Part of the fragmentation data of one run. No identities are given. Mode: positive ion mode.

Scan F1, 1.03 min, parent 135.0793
ProductMz | 93.0449 | 94.0527 | 135.0793 | 84.0319 | 79.0543 | 83.0240
int | 100 | 53 | 49 | 14 | 5 | 5

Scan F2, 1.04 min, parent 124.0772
ProductMz | 55.9347 | 116.9720 | 72.9371 | 73.9375 | 57.9351 | 115.9641 | 90.9476 | 74.9377 | 96.0444 | 124.0770 | 91.9481
int | 100 | 32 | 28 | 10 | 9 | 8 | 8 | 6 | 6 | 5 | 4

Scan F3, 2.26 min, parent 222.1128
ProductMz | 222.1108 | 58.0654 | 119.0492 | 91.0543 | 178.1233 | 135.0441 | 176.1063 | 163.0392 | 118.0411 | 158.0973 | 59.0732 | 107.0493 | 57.0702 | 134.0605
int | 100 | 48 | 48 | 41 | 35 | 30 | 13 | 12 | 10 | 8 | 8 | 6 | 6 | 6

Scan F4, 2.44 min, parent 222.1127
ProductMz | 222.1103 | 58.0653 | 178.1223 | 119.0493 | 91.0542 | 135.0439 | 176.1068 | 118.0411 | 163.0392 | 134.0606 | 134.0709 | 176.1200 | 133.0634 | 60.0812
int | 100 | 57 | 46 | 44 | 43 | 40 | 25 | 19 | 16 | 15 | 9 | 9 | 8 | 7

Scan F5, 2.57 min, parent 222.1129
ProductMz | 222.1107 | 119.0492 | 58.0654 | 91.0541 | 135.0440 | 176.1060 | 178.1227 | 163.0388 | 107.0490 | 59.0732 | 176.1199 | 118.0414 | 134.0597 | 158.0964
int | 100 | 54 | 47 | 37 | 33 | 29 | 29 | 16 | 14 | 11 | 11 | 10 | 9 | 8

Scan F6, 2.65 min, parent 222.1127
ProductMz | 222.1109 | 119.0491 | 58.0654 | 91.0542 | 135.0440 | 176.1066 | 178.1222 | 163.0390 | 118.0414 | 134.0599 | 158.0959 | 107.0491 | 59.0732 | 119.0728
int | 100 | 60 | 54 | 51 | 44 | 39 | 35 | 24 | 20 | 17 | 17 | 14 | 13 | 10

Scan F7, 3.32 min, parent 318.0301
ProductMz | 211.9766 | 277.0030 | 295.0137 | 194.9738 | 212.9850 | 217.9899 | 271.9993 | 84.0809 | 165.9712 | 221.9614 | 55.9346 | 236.0004 | 183.9819 | 279.8598
int | 100 | 67 | 62 | 61 | 37 | 27 | 12 | 12 | 10 | 8 | 6 | 6 | 5 | 4

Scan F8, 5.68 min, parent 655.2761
ProductMz | 655.2758 | 596.2607 | 523.2356 | 537.2489 | 464.2179 | 477.2267 | 335.9547 | 264.9110 | 604.8474 | 388.4794
int | 100 | 11 | 7 | 6 | 5 | 4 | 4 | 4 | 4 | 3

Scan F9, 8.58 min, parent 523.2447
ProductMz | 523.2444 | 57.0700 | 270.3162 | 298.3459 | 58.0656 | 191.0956 | 52.0282
int | 100 | 9 | 7 | 7 | 7 | 4 | 4

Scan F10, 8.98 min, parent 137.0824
ProductMz | 99.0402
int | 100

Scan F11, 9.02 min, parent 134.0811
ProductMz | 134.0810 | 116.0706 | 57.0337 | 104.0704 | 86.0598 | 56.0497 | 104.1219
int | 100 | 29 | 28 | 27 | 24 | 15 | 6

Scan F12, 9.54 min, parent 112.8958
ProductMz | 96.0807 | 112.8956 | 69.0448 | 70.0651 | 95.0238
int | 100 | 95 | 80 | 28 | 28

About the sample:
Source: Mus musculus
MS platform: Q Exactive
Strain: C57BL/6J
Method: Q Exactive
Material: feces
Title: Hyperglycemic Gut Antibiotic Resilience
Repository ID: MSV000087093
